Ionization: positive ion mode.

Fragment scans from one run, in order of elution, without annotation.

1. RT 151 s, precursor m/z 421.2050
145.063 4
165.073 4
173.056 6
190.062 5
205.085 7
217.084 14
235.101 4
249.114 6
265.112 6
278.092 4
344.123 4
363.202 15
364.199 4
421.208 100

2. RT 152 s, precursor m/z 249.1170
89.056 7
132.085 5
141.136 5
160.065 5
161.065 11
181.041 9
183.079 7
205.091 9
207.056 11
227.104 14
229.076 8
231.133 9
233.064 6
249.115 100

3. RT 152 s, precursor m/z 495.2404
163.074 2
205.048 2
217.093 2
235.099 2
247.088 2
325.121 2
335.105 2
391.123 2
426.117 2
437.238 7
438.238 2
479.223 2
493.228 2
495.239 100

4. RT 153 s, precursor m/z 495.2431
122.038 2
153.017 2
161.060 2
165.052 2
207.107 2
229.095 2
247.110 3
251.126 3
265.137 2
267.159 6
285.107 2
437.238 11
479.218 2
495.240 100

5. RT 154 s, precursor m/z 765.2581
156.013 7
225.069 7
279.144 10
285.023 8
286.028 9
343.084 9
354.890 7
504.179 8
505.183 10
513.172 7
524.659 7
563.149 14
603.200 14
765.265 100

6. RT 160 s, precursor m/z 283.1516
110.064 8
123.042 100
156.010 15
167.065 8
183.105 12
225.115 18
247.129 9
251.124 8
259.084 12
265.144 8
267.166 13
273.105 8
281.139 20
283.152 94

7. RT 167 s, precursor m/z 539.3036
140.046 1
151.039 1
181.050 27
182.057 3
197.082 5
199.059 2
267.158 2
295.149 1
325.091 2
343.103 4
344.105 2
537.167 1
537.283 2
539.304 100

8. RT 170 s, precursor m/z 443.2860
89.059 59
133.085 100
147.104 22
161.114 12
175.095 12
177.110 16
181.052 10
191.129 13
195.132 12
221.151 10
281.146 12
369.118 11
441.212 16
443.289 12

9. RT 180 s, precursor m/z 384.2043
89.058 7
133.085 2
144.079 1
149.059 1
166.089 3
177.110 2
210.116 2
227.102 1
232.125 1
267.123 1
365.207 2
381.692 6
382.197 5
384.205 100

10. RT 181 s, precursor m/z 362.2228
80.054 13
87.044 5
89.060 100
102.069 17
111.071 5
124.082 16
133.085 83
146.095 15
155.099 42
164.105 5
177.112 48
199.125 18
221.141 7
265.161 5

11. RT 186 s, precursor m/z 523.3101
81.035 2
140.051 2
153.056 4
181.049 76
182.053 6
185.082 17
199.060 6
263.124 2
275.083 2
325.090 4
343.104 10
521.240 2
521.290 7
523.308 100

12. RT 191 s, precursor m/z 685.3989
682.438 1
683.378 2
685.397 100

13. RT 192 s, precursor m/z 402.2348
89.059 100
102.067 17
103.078 11
133.085 48
144.078 64
155.101 15
166.090 43
173.096 19
177.113 50
188.103 70
210.117 13
221.136 16
232.135 10
348.230 10

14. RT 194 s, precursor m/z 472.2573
80.058 5
89.060 19
133.087 10
166.093 8
177.114 10
188.095 4
210.119 6
232.131 6
309.196 5
461.268 7
469.251 15
469.750 16
470.261 5
472.257 100

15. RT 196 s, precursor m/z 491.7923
89.058 79
133.087 70
166.090 72
177.116 82
188.105 90
210.115 74
221.139 46
254.143 97
480.803 36
483.279 100
483.777 48
484.285 30
489.257 45
491.791 33

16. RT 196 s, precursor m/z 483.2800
87.046 16
89.060 66
124.081 21
133.085 100
137.059 11
139.077 10
144.077 20
166.091 81
177.110 50
188.102 47
210.115 27
221.140 29
276.152 13
481.215 11

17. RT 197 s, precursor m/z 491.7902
89.059 67
133.087 100
144.078 26
155.099 35
166.090 22
177.112 35
188.102 22
210.117 29
221.139 38
232.130 21
254.140 18
483.279 63
483.775 18
489.231 24

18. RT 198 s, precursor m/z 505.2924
87.042 15
89.060 84
124.081 9
133.085 100
144.076 35
155.098 14
166.089 44
177.111 65
188.105 44
199.126 20
210.117 27
221.138 24
232.131 27
283.176 9

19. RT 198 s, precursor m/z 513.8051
89.060 100
133.086 76
134.087 18
144.079 29
166.092 67
177.114 29
188.104 41
191.129 19
210.118 62
221.136 38
232.129 33
461.258 17
505.294 80
505.790 38

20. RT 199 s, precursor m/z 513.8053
89.061 100
133.085 50
144.079 18
147.100 20
166.093 17
175.095 19
177.112 39
199.127 28
210.118 18
221.139 34
232.127 23
265.168 17
505.296 26
511.259 23

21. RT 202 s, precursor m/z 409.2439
85.063 25
89.059 84
101.060 24
133.088 50
144.074 29
151.088 21
155.100 17
166.090 40
173.097 18
177.110 40
188.105 20
191.150 18
233.100 18
407.203 100

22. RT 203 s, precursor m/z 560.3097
89.058 5
133.085 12
166.090 8
177.110 5
188.102 5
232.132 4
276.159 3
549.317 7
549.819 5
557.299 12
557.805 6
557.831 7
558.338 9
560.310 100

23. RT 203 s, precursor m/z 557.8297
89.059 48
133.084 73
166.088 26
177.117 33
188.104 51
232.128 19
254.144 36
276.159 23
320.181 19
546.843 35
549.318 89
549.823 43
555.346 23
557.829 100

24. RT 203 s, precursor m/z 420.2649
89.059 62
102.068 26
124.080 26
131.088 14
133.086 100
137.060 8
146.090 12
155.098 16
164.104 9
177.111 31
184.121 11
206.132 7
210.092 8
221.135 12

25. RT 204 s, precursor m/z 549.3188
89.059 32
107.073 11
133.085 100
144.076 24
155.095 20
166.094 27
177.112 20
188.105 30
210.117 12
221.139 29
232.130 48
254.136 9
326.113 13
547.307 10

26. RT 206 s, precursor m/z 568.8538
87.044 28
89.059 43
133.085 97
144.075 22
166.087 33
177.112 65
184.073 100
188.106 28
199.126 27
210.118 44
221.138 53
232.129 49
243.154 21
567.309 57

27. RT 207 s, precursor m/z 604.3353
89.060 7
133.083 5
166.091 7
177.112 8
188.102 6
210.114 4
254.145 4
593.344 11
593.839 6
601.323 12
601.815 5
601.861 10
602.344 4
604.335 100

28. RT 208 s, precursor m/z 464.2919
89.059 64
102.067 23
107.047 13
124.080 25
133.087 100
147.080 10
155.098 23
173.058 16
177.111 39
189.126 10
199.125 11
283.167 17
307.165 13
461.747 10

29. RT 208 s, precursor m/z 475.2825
87.042 22
89.059 70
133.086 100
144.075 24
166.091 46
173.098 26
177.112 58
188.105 25
195.110 14
210.115 57
232.134 14
254.143 13
435.276 12
473.212 12

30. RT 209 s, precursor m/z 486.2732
89.059 4
133.085 11
147.100 3
166.091 3
177.111 3
188.103 8
217.127 4
232.131 4
239.141 3
442.155 3
483.263 12
483.764 18
484.270 4
486.273 100

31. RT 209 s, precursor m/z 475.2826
89.059 68
133.085 100
134.086 16
144.076 14
166.090 25
173.099 15
177.112 37
188.103 39
191.136 13
195.113 18
199.097 14
210.120 21
221.139 12
261.148 19

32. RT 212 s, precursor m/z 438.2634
89.058 100
102.067 17
124.081 17
133.088 37
151.084 21
166.089 37
177.112 54
178.115 14
180.109 26
195.114 27
217.126 16
435.232 18
436.234 17
436.276 19

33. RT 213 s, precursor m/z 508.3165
87.043 29
89.059 92
102.068 21
124.082 21
131.073 16
133.085 100
147.104 13
155.098 32
175.095 11
177.110 60
199.125 11
221.138 20
228.147 10
505.283 45

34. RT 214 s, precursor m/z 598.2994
86.094 4
89.059 7
133.085 6
177.114 6
184.074 100
185.078 5
210.115 3
232.128 3
323.181 3
359.136 2
428.212 2
595.366 42
596.370 17
598.299 69

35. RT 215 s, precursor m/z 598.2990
89.059 8
124.996 4
164.921 4
177.110 4
184.073 100
185.078 8
221.145 3
595.264 3
595.298 3
595.367 60
595.816 3
596.322 14
596.370 16
598.295 44

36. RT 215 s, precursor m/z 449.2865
80.054 28
87.043 16
89.059 100
124.081 13
133.085 95
146.091 31
147.098 12
155.098 38
168.106 12
177.113 62
199.126 17
221.140 16
225.106 11
447.240 20

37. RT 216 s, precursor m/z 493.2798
89.060 9
124.078 3
133.085 10
173.100 4
177.111 4
184.072 3
188.101 3
195.111 5
239.138 5
490.272 16
490.779 11
491.239 8
491.264 11
493.280 100

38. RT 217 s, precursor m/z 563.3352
89.060 100
103.075 29
117.090 21
133.085 88
134.087 28
144.078 67
166.089 59
177.111 93
188.106 22
232.128 46
254.143 30
559.805 27
560.306 32
561.344 24

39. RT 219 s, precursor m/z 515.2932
89.059 18
133.086 19
155.098 5
177.109 9
188.101 10
195.113 6
221.140 5
232.130 5
239.137 4
512.287 11
512.792 13
513.285 20
513.613 17
515.293 100

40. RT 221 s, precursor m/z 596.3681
89.061 75
133.086 100
155.102 36
167.070 73
177.113 93
179.070 55
181.048 50
184.066 35
191.073 92
199.120 48
221.139 64
417.151 95
593.323 69
594.329 41

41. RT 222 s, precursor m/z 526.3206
89.059 100
102.066 23
124.078 20
133.085 89
144.077 75
146.093 22
166.089 37
177.115 49
210.117 31
221.136 49
254.143 22
283.164 24
523.292 56
524.253 18

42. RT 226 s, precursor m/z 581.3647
80.054 13
89.060 72
102.068 9
133.085 100
155.098 24
166.089 15
177.112 60
188.102 9
199.125 17
221.136 29
232.128 9
578.323 13
578.854 10
579.343 90

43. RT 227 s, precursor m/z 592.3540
89.058 86
103.075 15
133.087 100
144.078 17
166.090 29
177.111 34
188.101 27
210.113 22
232.130 20
254.143 18
293.175 17
307.156 15
389.215 16
589.323 23

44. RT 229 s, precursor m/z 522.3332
87.042 35
89.060 100
102.063 18
103.075 32
124.083 25
133.084 76
147.106 19
162.107 19
177.114 80
191.134 18
221.140 21
519.294 43
520.297 37
520.333 22

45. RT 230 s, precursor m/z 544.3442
89.060 61
103.076 21
133.087 100
146.093 14
147.104 18
155.098 14
177.112 41
178.116 18
195.109 20
199.128 20
221.141 22
541.272 16
541.305 37
542.303 21

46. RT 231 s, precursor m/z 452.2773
89.059 58
117.093 31
125.059 31
133.087 88
166.093 24
173.096 38
177.111 46
209.116 28
335.183 100
336.188 38
377.197 45
393.225 47
449.248 42
450.251 65

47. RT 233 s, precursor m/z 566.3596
89.059 94
133.085 100
155.096 29
175.114 26
177.111 24
184.071 41
184.122 34
190.113 21
195.119 38
206.132 39
298.099 22
309.196 28
563.352 85
564.350 54

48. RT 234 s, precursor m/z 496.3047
89.058 29
133.087 100
165.129 16
180.112 16
199.127 28
217.124 35
221.139 16
239.138 21
268.159 14
280.154 19
365.202 14
493.274 61
493.304 51
494.290 22

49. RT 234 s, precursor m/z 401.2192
83.084 15
101.062 10
108.089 10
109.066 14
111.083 14
125.096 16
133.084 15
139.077 21
156.037 12
180.093 10
189.112 11
303.121 10
399.306 17
401.223 100

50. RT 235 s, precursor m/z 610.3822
89.060 88
124.083 48
133.084 100
153.056 28
163.083 28
177.111 40
221.144 28
283.181 28
295.098 32
353.110 33
607.348 87
607.877 28
608.303 56
608.349 52

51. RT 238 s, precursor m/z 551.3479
87.043 23
89.059 100
102.067 38
117.091 23
118.078 17
133.085 77
146.098 19
166.091 34
177.113 31
191.129 24
199.132 20
254.139 17
525.286 17
549.294 59

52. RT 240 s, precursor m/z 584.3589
89.061 100
117.089 21
124.080 22
133.083 66
135.083 24
144.078 21
177.113 51
188.105 43
199.128 42
202.111 16
245.150 17
577.337 16
581.364 76
582.359 30

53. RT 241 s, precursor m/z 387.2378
97.101 10
125.094 20
143.106 12
153.103 11
157.024 7
157.050 7
159.114 7
178.089 9
333.239 7
351.238 8
385.213 8
385.258 16
385.690 8
387.241 100

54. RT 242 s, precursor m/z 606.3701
89.060 60
124.081 16
133.085 100
144.080 21
155.102 29
161.125 14
177.110 27
184.076 23
212.132 15
254.145 16
387.207 15
602.836 19
603.332 34
604.337 14

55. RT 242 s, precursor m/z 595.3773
87.043 36
89.058 63
115.076 27
124.083 25
133.085 54
146.090 29
166.091 26
175.121 25
177.115 100
221.132 30
265.139 25
267.162 30
592.317 33
593.331 99

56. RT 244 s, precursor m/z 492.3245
89.061 90
117.091 37
133.084 100
155.103 28
177.114 39
221.136 31
227.132 51
245.136 30
285.188 29
475.267 30
489.259 48
489.315 50
490.253 51
490.297 72

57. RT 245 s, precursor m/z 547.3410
87.043 63
89.057 69
101.059 44
124.079 42
133.084 66
147.100 41
173.116 46
177.115 100
309.165 47
410.284 41
544.634 48
544.893 50
545.300 85
545.334 81

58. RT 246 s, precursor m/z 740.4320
184.073 100
185.081 12
215.131 4
299.071 7
353.145 4
367.124 5
373.239 5
415.211 4
431.204 4
435.232 4
645.724 5
737.380 4
738.417 9
740.442 30

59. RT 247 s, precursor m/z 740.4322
89.059 5
184.073 100
185.077 4
307.199 5
331.193 5
367.215 5
582.305 5
622.326 5
722.425 6
737.365 4
737.444 5
738.395 5
738.441 6
740.429 41

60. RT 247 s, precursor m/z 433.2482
125.097 15
135.083 5
171.103 9
189.111 14
227.126 45
228.130 8
229.141 6
245.137 100
246.141 11
397.220 9
415.232 34
416.234 14
431.203 5
431.241 7
